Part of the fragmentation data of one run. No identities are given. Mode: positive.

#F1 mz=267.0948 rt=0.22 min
mz,intensity
108.9605,38
109.9610,11
110.9570,15
126.9709,38
138.9703,45
139.9714,11
140.9706,11
144.9810,26
154.9663,42
156.9633,13
162.9918,16
172.9766,32
182.9611,100
183.9623,35
184.9591,38
190.9879,13
200.9702,66
201.9715,15
202.9704,34
218.9816,51
219.9826,14
220.9783,12

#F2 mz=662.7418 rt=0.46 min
mz,intensity
96.0409,5
110.0613,7
126.0528,22
127.0391,5
138.0519,21
141.0181,11
144.0638,21
145.0470,6
166.0484,6
168.0640,6
186.0735,45
204.0849,57
205.0873,8
208.0572,8
214.0692,16
226.0701,5
273.1065,26
291.1172,100
292.1200,14
418.1808,8
436.1920,37
437.1945,6

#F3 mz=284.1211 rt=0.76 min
mz,intensity
70.0613,9
84.0790,22
134.0594,8
137.0687,12
149.0348,7
149.1021,6
160.0751,9
163.0634,7
166.0307,19
175.0837,13
176.0707,9
178.0930,15
179.0852,8
187.1064,9
203.0792,100
204.0813,16
204.1095,7
231.0758,15
239.1393,6
240.1286,8
249.0851,56
266.0954,8

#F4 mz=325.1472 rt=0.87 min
mz,intensity
110.0683,5
120.0548,22
121.0266,5
127.0842,5
134.0639,6
136.0739,12
158.1157,5
166.0583,100
167.0663,6
173.0607,7
177.0987,5
179.0548,5
180.1096,7
193.0952,5
209.0376,6
211.0764,5
225.0857,7
239.0681,10
240.0685,5
255.0613,7
271.0925,15
297.1083,11

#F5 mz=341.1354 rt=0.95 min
mz,intensity
84.0775,5
94.0630,6
110.0702,9
136.0726,6
149.0665,6
154.0846,6
158.0964,6
159.0800,8
163.0937,10
166.0861,6
203.0876,7
235.1398,5
244.0687,5
296.1119,10
298.1256,18
324.1046,7
341.1347,100

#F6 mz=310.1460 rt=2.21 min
mz,intensity
86.9890,5
100.0192,24
104.9989,3
139.1210,6
146.0253,100
147.0282,7
147.1170,3
148.0205,4
208.0703,4
264.1392,4
310.1448,63

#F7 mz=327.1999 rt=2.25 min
mz,intensity
94.0636,8
101.0578,9
110.0696,6
120.0785,13
130.0638,7
136.1101,5
146.0569,6
146.0917,21
148.1078,9
164.1053,14
182.1155,100
183.1194,12
184.1020,6
188.0636,5
192.1002,14
194.1084,5
207.1088,6
210.1116,68
239.0661,17
271.0956,8
285.1109,6
297.1140,14

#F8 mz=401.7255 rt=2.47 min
mz,intensity
70.0609,3
84.0786,6
86.0941,3
130.0663,4
136.0727,3
146.0596,14
174.0551,3
183.1140,3
192.0640,4
213.0698,4
214.0452,100
215.0467,12
230.0115,4
244.1281,5
248.0178,9
258.1010,4
269.0582,5
281.1957,3
317.1678,4
335.1779,3
353.1908,13
399.1926,10

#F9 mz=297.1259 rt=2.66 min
mz,intensity
72.0804,37
82.0614,41
97.0718,40
116.0680,34
118.0645,45
120.0814,78
123.0432,43
130.0833,50
136.1075,34
144.0809,35
146.0580,100
149.0744,34
175.0354,56
178.0867,32
188.0680,61
193.0959,42
197.1262,46
198.1061,42
206.0434,39
279.1709,80
295.2253,46

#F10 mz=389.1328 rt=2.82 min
mz,intensity
86.0940,10
110.0684,9
120.0760,8
128.1062,10
130.0628,7
136.0379,13
136.0813,9
140.0625,7
150.0524,11
152.0677,10
161.0565,9
164.0329,100
165.0352,8
173.1277,82
178.0478,35
179.0516,10
189.1194,13
201.1207,28
216.0857,16
224.0538,72
240.0853,10
387.1937,9

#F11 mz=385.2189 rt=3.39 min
mz,intensity
70.0644,5
95.0866,5
108.0508,6
116.0732,5
120.0822,8
131.0691,6
140.0680,6
146.0592,5
161.1002,6
163.0797,6
178.1176,5
197.1253,7
199.0779,7
213.0723,6
234.1496,5
243.1210,5
331.1910,5
355.1559,5
376.1443,7
383.1993,15
383.2509,6
385.2184,100

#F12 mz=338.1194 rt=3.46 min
mz,intensity
84.0784,2
96.0794,3
110.0683,5
124.0735,8
126.0621,2
136.0736,48
137.0764,3
164.0358,3
164.0689,100
165.0731,15
175.0824,2
178.0177,2
182.0795,11
239.1206,2
245.1258,2
259.0755,2
295.1390,2
297.1218,2
298.1302,2
313.1553,4

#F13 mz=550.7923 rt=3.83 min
mz,intensity
70.0630,15
133.0588,12
136.0734,32
155.0798,24
156.0827,5
183.1477,25
211.1426,7
213.0860,17
217.1307,19
230.1117,100
231.1171,13
235.1428,17
240.1698,9
245.1279,15
252.1329,18
263.1362,8
337.2221,43
338.2262,6
342.1795,6
360.1891,4
365.2188,26
399.2003,11

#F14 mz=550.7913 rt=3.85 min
mz,intensity
70.0633,18
133.0595,9
136.0733,31
137.0583,5
155.0797,33
156.0762,11
183.1467,25
211.1456,7
213.0831,10
217.1304,12
230.1121,100
231.1160,9
235.1423,15
245.1262,13
252.1318,25
263.1378,8
337.2209,32
338.2252,7
365.2164,20
366.2223,6
399.2016,8
548.3537,5

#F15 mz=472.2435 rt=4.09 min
mz,intensity
120.0811,2
124.0739,7
133.0981,4
140.0670,12
156.0824,3
168.0635,13
173.1288,4
180.1001,100
181.1047,11
187.1491,3
201.0983,2
211.0754,2
253.0795,2
303.1675,18
304.1732,6
347.1600,22
348.1646,3
369.0613,3
388.0396,3
469.2819,3
470.2736,3
470.3149,4

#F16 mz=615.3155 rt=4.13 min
mz,intensity
156.0775,7
190.0832,14
202.0833,24
245.1138,15
246.1162,7
281.1630,10
313.1515,13
321.1521,13
322.1593,13
325.1496,19
326.1615,9
327.1694,9
365.1460,100
366.1533,34
367.1551,19
446.2411,15
490.2274,54
491.2347,55
492.2489,23
571.3212,10
613.2991,66
615.3171,94

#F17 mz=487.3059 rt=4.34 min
mz,intensity
105.0694,41
119.0842,65
121.0980,64
133.0987,80
145.1002,53
147.1159,69
149.1299,42
157.1021,52
159.1138,73
163.1112,42
171.1162,66
173.1318,100
179.1040,39
180.0986,55
185.1307,55
187.1454,52
191.1390,54
201.1236,60
201.1642,45
219.1385,41
447.2583,50
468.3122,53

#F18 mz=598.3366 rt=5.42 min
mz,intensity
144.0432,2
146.0585,14
162.0530,100
163.0563,14
190.0482,49
191.0519,6
208.0586,56
209.0610,7
355.2625,8
356.2656,2
511.2744,2
547.2964,4
559.2911,2
575.2869,3
577.2899,2

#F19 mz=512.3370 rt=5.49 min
mz,intensity
484.3395,1
494.3283,2
512.3371,100

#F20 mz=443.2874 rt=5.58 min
mz,intensity
93.0677,3
95.0822,3
105.0684,2
114.0641,3
119.0848,3
135.1155,2
145.0984,4
147.1147,5
149.0952,3
153.0971,6
161.1296,4
163.1451,4
171.1184,3
175.1452,3
187.1454,4
189.1347,2
203.1415,2
203.1770,4
235.1067,5
269.1961,3
398.3067,3
443.2885,100

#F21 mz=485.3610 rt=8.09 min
mz,intensity
184.8867,4
485.3607,100

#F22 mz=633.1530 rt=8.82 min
mz,intensity
184.8819,9
185.8889,5
226.9544,5
294.8643,5
311.2952,5
329.2430,5
346.7893,8
357.0642,5
385.2389,5
406.7440,4
629.5917,5
630.6156,6
633.1498,100

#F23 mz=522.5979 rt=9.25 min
mz,intensity
90.9756,3
158.9640,4
184.8885,6
252.8730,8
481.2863,14
522.5984,100

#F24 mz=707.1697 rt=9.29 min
mz,intensity
184.0695,3
184.8880,3
200.9481,6
216.9241,2
226.9507,5
446.7108,3
707.1705,100

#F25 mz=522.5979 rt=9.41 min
mz,intensity
184.8891,16
252.8725,8
298.3492,5
481.2846,8
522.5972,100

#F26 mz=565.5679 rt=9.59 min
mz,intensity
158.9618,5
184.8861,4
226.9489,7
281.2938,23
282.2781,88
283.2829,21
284.2834,3
299.3051,21
300.3082,5
309.3248,16
310.3102,100
311.3115,23
312.3138,2
327.3367,28
328.3362,8
565.5714,8

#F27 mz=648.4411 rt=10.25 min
mz,intensity
90.9758,13
158.9630,11
184.8856,5
195.0936,6
200.9528,8
206.8905,9
216.9186,22
226.9510,28
252.8763,8
310.8300,6
320.8637,6
648.4422,100

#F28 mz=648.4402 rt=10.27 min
mz,intensity
90.9750,14
158.9593,14
184.8920,8
216.9203,16
218.9151,6
226.9508,13
242.8452,11
252.8730,10
399.1884,5
645.4225,7
645.6102,5
648.4405,100

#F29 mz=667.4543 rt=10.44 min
mz,intensity
90.9763,7
158.9629,30
184.8875,6
200.9496,15
216.9203,12
226.9488,100
227.9522,6
283.2632,8
311.2931,56
312.2948,6
313.2998,5
362.9261,6
664.4549,6
665.4493,7
667.4519,68

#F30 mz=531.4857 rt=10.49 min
mz,intensity
90.9752,7
158.9621,12
184.8861,1
200.9507,4
216.9203,2
226.9489,9
529.4135,2
529.4524,2
531.4858,100

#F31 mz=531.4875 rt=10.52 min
mz,intensity
90.9741,8
135.0000,2
158.9624,14
200.9511,7
226.9506,10
256.9596,1
529.4073,2
529.4607,2
531.4858,100

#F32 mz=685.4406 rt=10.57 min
mz,intensity
90.9769,6
158.9613,19
175.0332,8
216.9186,34
218.9176,10
226.9492,29
243.9396,5
297.2386,4
311.2921,5
352.8920,5
417.3695,5
683.5511,6
685.4363,100

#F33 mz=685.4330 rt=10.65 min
mz,intensity
80.9460,4
90.9722,5
140.0701,5
158.9638,14
200.9489,7
216.9207,27
218.9198,9
226.9504,40
243.9387,6
284.8097,3
343.2170,4
352.8935,5
683.5587,5
685.4355,100

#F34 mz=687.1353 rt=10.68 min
mz,intensity
158.9618,7
175.0323,4
200.9525,6
216.9195,25
218.9193,11
226.9520,27
227.9525,4
362.9174,4
685.3652,5
685.4365,100
685.5818,3
687.1359,86

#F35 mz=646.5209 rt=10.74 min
mz,intensity
158.9626,11
165.0915,3
204.1002,15
216.9205,11
226.9504,8
232.1309,100
233.1373,15
237.1102,3
310.8303,3
429.3717,3
643.4205,3
643.5800,4
644.5005,3

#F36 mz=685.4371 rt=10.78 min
mz,intensity
90.9746,3
158.9623,13
216.9195,30
218.9202,4
226.9484,18
352.8945,3
410.8570,3
666.6501,3
683.4343,5
685.4385,100

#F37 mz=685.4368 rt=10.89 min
mz,intensity
685.4371,100

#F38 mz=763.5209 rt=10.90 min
mz,intensity
101.0691,100
102.0721,4
158.9623,6
200.9498,2
216.9214,13
218.9138,2
226.9498,27
352.8957,7
354.8957,3
420.8850,5

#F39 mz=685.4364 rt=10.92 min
mz,intensity
685.4367,100

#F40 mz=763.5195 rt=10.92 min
mz,intensity
90.9728,3
101.0692,100
102.0728,3
158.9620,12
200.9488,2
216.9209,13
218.9192,5
226.9504,41
227.9516,3
284.9051,3
352.8913,6
354.8918,4
362.9299,5
420.8811,4
430.9106,3

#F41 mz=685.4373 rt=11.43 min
mz,intensity
90.9743,2
137.0557,1
158.9623,7
200.9497,2
216.9199,4
218.9197,2
226.9490,9
253.1082,1
311.1478,1
683.4279,4
683.6371,4
685.4380,100

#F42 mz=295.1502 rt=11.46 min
mz,intensity
90.9752,100
158.9616,30
179.0652,14
180.0686,4
226.9487,10
235.0934,5
235.1317,6
237.1079,8
293.1691,8
295.1466,5

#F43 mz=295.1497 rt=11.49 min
mz,intensity
90.9751,100
158.9621,49
179.0638,13
195.0929,4
226.9494,6
235.0921,4
237.1068,17
293.1373,4
295.1494,5

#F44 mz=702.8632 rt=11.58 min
mz,intensity
90.9749,5
158.9618,31
226.9492,100
227.9539,5
294.9393,6
362.9250,17
430.9121,8

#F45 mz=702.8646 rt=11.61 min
mz,intensity
90.9748,6
158.9628,23
200.9489,3
226.9498,100
227.9538,3
294.9399,6
362.9241,17
430.9129,10
700.6175,3

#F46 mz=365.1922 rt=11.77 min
mz,intensity
90.9748,100
153.0484,3
158.9621,56
162.9944,5
179.0651,3
179.1023,3
193.0798,3
226.9500,28
237.1096,3
307.1497,3
309.1657,3
363.1668,4
365.1946,5

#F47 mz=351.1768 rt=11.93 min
mz,intensity
80.9456,10
90.9747,22
158.9606,6
179.0676,6
213.0099,7
233.1149,6
235.0950,16
251.1217,5
293.1342,16
349.1272,5
349.1830,100

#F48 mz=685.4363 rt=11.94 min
mz,intensity
90.9742,2
123.0401,2
158.9603,2
200.9492,2
216.9206,5
226.9501,10
251.1239,2
309.1377,2
683.4177,2
683.6338,3
685.4363,100

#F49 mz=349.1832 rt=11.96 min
mz,intensity
90.9728,5
179.0715,4
235.0980,6
237.1089,4
291.1534,6
293.1345,17
293.1721,4
347.1755,6
347.2123,7
349.1819,100

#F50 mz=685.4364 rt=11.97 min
mz,intensity
90.9732,3
158.9647,4
200.9481,3
216.9188,5
218.9222,3
226.9486,14
237.1097,2
351.0383,2
683.6258,3
685.4362,100

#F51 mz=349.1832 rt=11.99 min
mz,intensity
80.9448,3
235.0914,7
236.0989,4
293.1315,13
347.2063,4
349.1810,100

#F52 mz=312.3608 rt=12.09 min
mz,intensity
107.9644,10
158.9646,7
184.8843,5
312.3605,100

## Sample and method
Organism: Mus musculus
MS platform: maXis
Study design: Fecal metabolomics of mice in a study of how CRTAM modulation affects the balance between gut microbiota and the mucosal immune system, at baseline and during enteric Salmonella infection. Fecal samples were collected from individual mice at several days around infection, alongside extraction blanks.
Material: feces
Health: healthy
Method: C18 reverse phase, positive ESI, Bruker maXis Impact
Sex: female
Extract: 50% methanol
Time: day 10
Treatment: Salmonella infection
Project: SEED - Mouse Fecal Samples
Tags: mouse, fecal, CMI, SEED
